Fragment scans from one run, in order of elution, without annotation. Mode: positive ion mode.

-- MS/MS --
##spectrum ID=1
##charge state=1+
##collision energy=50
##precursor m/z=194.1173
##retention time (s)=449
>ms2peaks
58.065|292
107.049|222
135.044|1000
194.117|547

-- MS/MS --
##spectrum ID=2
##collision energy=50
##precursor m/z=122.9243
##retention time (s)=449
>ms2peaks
40.730|194
41.683|162
44.160|230
57.577|198
76.094|1000
80.050|497
85.330|214

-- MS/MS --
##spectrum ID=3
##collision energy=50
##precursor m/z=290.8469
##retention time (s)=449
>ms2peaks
83.676|79
122.924|1000
190.044|75
213.447|87
221.645|81

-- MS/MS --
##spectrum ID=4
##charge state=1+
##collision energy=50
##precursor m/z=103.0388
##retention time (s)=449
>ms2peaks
58.065|1000
85.029|833
86.097|745
103.039|578

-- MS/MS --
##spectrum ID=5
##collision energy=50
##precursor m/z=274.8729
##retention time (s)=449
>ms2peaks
74.777|540
121.350|506
122.924|1000
152.720|514

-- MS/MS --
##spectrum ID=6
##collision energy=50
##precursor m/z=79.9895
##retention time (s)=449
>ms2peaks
42.212|876
43.361|967
44.718|860
44.735|1000
52.588|788
53.338|824
74.206|954

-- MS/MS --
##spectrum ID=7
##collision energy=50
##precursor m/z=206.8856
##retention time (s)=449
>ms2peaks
64.498|308
122.126|374
122.925|1000

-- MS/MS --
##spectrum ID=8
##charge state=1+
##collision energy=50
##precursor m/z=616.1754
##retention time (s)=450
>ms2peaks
89.028|151
497.143|571
498.148|785
557.169|877
557.269|165
616.176|1000

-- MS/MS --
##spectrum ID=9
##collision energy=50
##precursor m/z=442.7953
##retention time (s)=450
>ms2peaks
65.457|396
67.869|457
94.391|390
103.684|433
122.925|1000
170.802|455

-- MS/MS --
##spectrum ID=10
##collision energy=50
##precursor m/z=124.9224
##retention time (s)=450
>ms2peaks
40.961|1000
47.078|118
47.401|106
71.244|114

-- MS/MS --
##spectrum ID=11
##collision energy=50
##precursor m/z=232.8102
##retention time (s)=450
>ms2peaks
53.136|900
87.607|1000
137.257|915

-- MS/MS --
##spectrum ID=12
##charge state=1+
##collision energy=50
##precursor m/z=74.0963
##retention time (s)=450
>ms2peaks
46.065|109
74.096|1000

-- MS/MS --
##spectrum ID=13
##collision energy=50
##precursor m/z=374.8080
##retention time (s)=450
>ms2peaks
56.672|490
78.648|486
85.681|566
88.144|491
94.552|436
115.210|486
118.624|458
122.925|1000
125.515|501
126.934|580
140.337|508
156.307|506
164.613|515
313.375|544

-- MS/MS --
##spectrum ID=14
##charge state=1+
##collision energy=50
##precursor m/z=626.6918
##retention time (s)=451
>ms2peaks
116.700|133
122.924|1000
206.886|420
270.564|158
331.313|173

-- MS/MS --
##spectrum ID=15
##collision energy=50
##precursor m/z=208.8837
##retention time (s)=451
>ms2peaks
69.627|552
110.863|573
124.923|1000

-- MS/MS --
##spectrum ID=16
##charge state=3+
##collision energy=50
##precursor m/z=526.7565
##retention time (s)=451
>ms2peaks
208.313|895
264.519|992
347.290|994
559.505|1000

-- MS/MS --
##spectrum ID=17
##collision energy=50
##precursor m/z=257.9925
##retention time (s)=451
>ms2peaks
55.060|817
100.035|908
229.902|881
246.929|1000

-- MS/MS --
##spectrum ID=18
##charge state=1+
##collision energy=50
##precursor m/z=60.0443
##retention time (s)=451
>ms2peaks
42.034|21
43.018|348
60.044|1000

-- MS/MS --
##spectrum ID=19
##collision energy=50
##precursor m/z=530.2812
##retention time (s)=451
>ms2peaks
84.081|502
110.072|1000
193.135|394
220.107|564
406.227|540

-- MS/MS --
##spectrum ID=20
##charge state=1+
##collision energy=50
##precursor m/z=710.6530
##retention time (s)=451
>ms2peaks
75.798|94
122.924|1000
176.634|84
206.886|522
349.168|101

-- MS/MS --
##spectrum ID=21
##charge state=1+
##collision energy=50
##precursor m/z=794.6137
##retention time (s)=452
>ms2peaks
122.924|1000
164.974|83
206.886|545
290.847|342

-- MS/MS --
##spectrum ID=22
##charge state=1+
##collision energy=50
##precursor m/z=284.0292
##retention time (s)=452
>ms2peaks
51.155|855
98.287|1000
115.201|800
189.641|915

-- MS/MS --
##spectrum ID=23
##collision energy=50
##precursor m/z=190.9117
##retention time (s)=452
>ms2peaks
47.635|1000
49.482|889
150.525|958
188.514|890

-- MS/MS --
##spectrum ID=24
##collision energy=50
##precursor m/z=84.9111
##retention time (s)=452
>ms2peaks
42.935|30
84.911|1000

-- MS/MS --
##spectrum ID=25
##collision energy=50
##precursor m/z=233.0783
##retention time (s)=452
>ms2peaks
57.475|964
77.113|864
109.252|1000

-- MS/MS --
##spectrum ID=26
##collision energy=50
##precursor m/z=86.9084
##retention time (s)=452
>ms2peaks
40.501|62
59.127|80
63.923|69
66.697|60
75.749|59
86.909|1000

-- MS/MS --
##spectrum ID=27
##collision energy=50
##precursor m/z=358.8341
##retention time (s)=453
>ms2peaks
122.924|1000
138.045|874
294.582|789
310.797|843

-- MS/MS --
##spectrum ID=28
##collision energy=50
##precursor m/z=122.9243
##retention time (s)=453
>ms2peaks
76.066|156
76.094|562
80.050|403
91.925|183
95.049|242
122.924|1000

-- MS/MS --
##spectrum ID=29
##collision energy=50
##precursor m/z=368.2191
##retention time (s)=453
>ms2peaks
56.222|1000
209.310|949
320.810|961

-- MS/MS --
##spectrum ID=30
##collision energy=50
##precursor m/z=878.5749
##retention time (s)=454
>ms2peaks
120.869|57
122.924|1000
206.886|426
290.849|379

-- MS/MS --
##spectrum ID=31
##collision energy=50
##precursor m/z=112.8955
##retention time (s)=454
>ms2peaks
40.928|198
68.023|225
70.065|1000
96.081|775
112.896|315

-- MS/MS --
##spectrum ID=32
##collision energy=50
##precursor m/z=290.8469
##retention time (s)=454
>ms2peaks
122.924|1000

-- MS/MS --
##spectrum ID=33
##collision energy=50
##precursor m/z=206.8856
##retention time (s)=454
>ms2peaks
122.924|1000

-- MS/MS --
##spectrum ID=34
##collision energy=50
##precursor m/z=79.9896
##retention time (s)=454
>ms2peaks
40.405|967
44.635|1000
71.639|998

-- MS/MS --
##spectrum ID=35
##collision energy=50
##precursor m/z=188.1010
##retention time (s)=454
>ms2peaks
97.075|543
125.069|569
129.064|499
142.096|1000
171.076|418

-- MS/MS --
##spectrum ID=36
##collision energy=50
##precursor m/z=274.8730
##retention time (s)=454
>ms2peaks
59.719|237
65.067|245
84.891|278
120.592|264
122.925|1000

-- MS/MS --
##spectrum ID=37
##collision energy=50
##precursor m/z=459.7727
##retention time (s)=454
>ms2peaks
115.047|507
122.925|1000
265.802|491
330.328|469

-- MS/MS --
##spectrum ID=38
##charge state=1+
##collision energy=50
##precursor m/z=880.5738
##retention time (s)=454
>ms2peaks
122.925|1000
124.923|184
180.858|81
188.838|65
202.204|72
206.885|419
208.884|122
290.848|297
292.846|147

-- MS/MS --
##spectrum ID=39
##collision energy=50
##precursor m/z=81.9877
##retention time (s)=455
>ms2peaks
40.961|1000
41.107|104
74.542|124

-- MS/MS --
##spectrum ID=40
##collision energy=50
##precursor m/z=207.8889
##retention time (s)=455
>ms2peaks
58.178|823
61.130|817
63.436|985
69.588|709
72.117|1000
85.655|828
98.827|860
100.004|772
100.348|814
136.893|756

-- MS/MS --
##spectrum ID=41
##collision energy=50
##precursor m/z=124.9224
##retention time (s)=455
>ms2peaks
40.961|1000

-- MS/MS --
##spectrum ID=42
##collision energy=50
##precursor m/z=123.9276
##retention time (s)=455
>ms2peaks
40.720|930
55.968|1000
91.450|941

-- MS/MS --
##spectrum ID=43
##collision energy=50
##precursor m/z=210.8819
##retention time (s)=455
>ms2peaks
58.503|798
73.228|1000
92.472|889
94.224|788
124.923|840
163.943|793

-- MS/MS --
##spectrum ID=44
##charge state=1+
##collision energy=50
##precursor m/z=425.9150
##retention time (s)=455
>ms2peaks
103.504|988
133.289|784
220.165|791
401.488|1000

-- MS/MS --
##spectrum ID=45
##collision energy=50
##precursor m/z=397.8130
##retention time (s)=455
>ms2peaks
63.724|770
64.007|790
78.518|1000
130.478|721
132.905|748

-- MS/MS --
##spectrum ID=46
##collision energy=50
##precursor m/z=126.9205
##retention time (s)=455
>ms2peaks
40.961|1000
43.203|193
48.308|190
51.213|188
52.150|194
87.509|180

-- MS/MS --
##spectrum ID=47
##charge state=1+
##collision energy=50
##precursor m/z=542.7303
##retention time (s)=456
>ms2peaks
122.924|1000
206.886|407

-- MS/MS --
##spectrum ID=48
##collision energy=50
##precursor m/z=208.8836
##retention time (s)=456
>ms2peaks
63.567|101
65.477|99
108.193|87
122.925|501
124.923|1000
137.202|83
159.208|86

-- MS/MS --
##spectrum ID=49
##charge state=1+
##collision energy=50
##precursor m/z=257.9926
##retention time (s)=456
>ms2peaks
63.449|1000
67.524|773
67.813|904
82.402|801
121.020|906
134.914|840

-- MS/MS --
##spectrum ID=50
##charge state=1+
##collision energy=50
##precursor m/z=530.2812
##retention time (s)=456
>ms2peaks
110.072|1000
141.168|415
240.256|409
278.871|459
511.114|403

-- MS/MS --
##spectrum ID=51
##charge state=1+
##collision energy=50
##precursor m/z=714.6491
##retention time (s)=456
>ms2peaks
122.925|1000
124.923|724
131.852|314
136.120|332
206.886|499
208.885|354
703.811|354

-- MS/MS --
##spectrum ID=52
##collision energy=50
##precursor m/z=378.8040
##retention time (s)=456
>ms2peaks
50.711|866
65.172|1000
149.281|864
212.186|846

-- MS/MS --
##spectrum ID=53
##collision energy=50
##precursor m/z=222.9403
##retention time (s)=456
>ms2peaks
57.935|899
62.472|955
97.311|1000
100.053|991
120.163|941
130.271|812
200.459|896

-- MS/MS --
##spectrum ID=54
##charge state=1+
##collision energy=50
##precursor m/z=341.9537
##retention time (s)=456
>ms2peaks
74.065|1000
105.084|834
116.362|806

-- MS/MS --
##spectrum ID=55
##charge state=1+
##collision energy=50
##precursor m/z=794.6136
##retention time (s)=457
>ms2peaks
122.925|1000
206.886|665
290.847|358

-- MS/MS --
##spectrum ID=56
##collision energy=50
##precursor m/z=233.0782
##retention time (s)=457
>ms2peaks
58.406|1000
63.618|919
69.573|999
69.923|954
72.163|849
76.217|912
108.780|985
150.982|959

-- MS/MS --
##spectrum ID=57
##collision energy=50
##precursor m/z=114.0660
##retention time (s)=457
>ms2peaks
44.049|1000
114.066|844

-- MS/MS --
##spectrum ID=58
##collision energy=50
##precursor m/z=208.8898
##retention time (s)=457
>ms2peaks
48.311|75
49.508|91
58.125|85
60.066|80
72.223|75
80.257|75
122.925|568
124.922|1000

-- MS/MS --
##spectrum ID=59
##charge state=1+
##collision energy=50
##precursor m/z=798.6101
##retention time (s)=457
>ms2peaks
122.925|1000
124.923|720
206.887|521
208.883|394
292.845|487
483.861|238
488.375|272
493.732|333
584.279|269
713.504|271

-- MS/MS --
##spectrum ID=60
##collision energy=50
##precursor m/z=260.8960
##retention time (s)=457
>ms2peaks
72.275|1000
126.232|966

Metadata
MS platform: Thermo Orbitrap Exploris 240
Run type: pooled QC
Sample: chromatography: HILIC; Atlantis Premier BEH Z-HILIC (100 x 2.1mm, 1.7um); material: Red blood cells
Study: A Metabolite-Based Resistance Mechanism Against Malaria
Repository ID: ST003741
